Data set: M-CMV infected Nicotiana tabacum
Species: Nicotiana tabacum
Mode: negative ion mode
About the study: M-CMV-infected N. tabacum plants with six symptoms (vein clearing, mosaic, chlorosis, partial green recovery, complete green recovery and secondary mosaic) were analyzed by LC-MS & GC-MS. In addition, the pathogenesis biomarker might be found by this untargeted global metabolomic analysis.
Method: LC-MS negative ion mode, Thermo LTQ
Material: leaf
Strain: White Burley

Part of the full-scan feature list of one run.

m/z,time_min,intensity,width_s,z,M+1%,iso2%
337.1,1.43,6.3e2,7,-,-,-
421.2,1.44,3.5e3,2,1,21,-
382.1,1.44,2.5e3,2,-,-,-
293.1,1.44,1.7e3,4,-,-,-
210.2,1.44,1.6e3,2,-,-,-
460.1,1.45,1.0e3,4,-,-,-
386.1,1.45,1.0e3,3,-,-,-
445.5,1.45,9.2e2,3,1,22,-
387.3,1.45,6.7e2,3,-,-,-
384.1,1.45,5.1e2,2,-,-,-
401.9,1.45,4.8e2,1,-,-,-
343.0,1.46,1.8e3,2,-,-,-
433.1,1.46,1.8e3,2,1,12,10
665.0,1.46,9.4e2,3,-,-,-
340.1,1.46,8.4e2,2,-,-,-
278.2,1.46,6.5e2,6,-,-,-
270.2,1.46,5.1e2,15,-,-,-
277.1,1.47,1.4e3,5,-,-,-
325.1,1.47,1.0e3,3,-,-,-
176.1,1.47,1.0e3,3,-,-,-
353.1,1.48,1.5e3,3,1,21,-
352.3,1.48,8.4e2,2,-,-,-
192.9,1.49,4.4e3,55,-,-,-
254.5,1.49,1.7e3,25,-,-,-
222.0,1.49,8.8e2,2,-,-,-
280.1,1.49,7.0e2,4,-,-,-
293.1,1.50,3.4e3,2,-,-,-
335.2,1.50,9.3e2,3,1,34,-
500.2,1.50,8.3e2,5,-,-,-
245.0,1.51,3.6e3,2,1,21,-
515.2,1.51,3.0e3,2,1,33,-
257.1,1.51,1.0e3,6,-,-,-
239.0,1.51,1.0e3,7,-,-,-
228.1,1.52,1.3e3,3,-,-,-
296.2,1.52,5.5e2,3,-,-,-
309.2,1.52,8.1e2,3,-,-,-
444.2,1.52,8.0e2,4,-,-,-
267.1,1.53,2.2e3,2,1,18,-
178.3,1.53,1.9e3,6,-,-,-
250.3,1.53,1.4e3,22,-,-,-
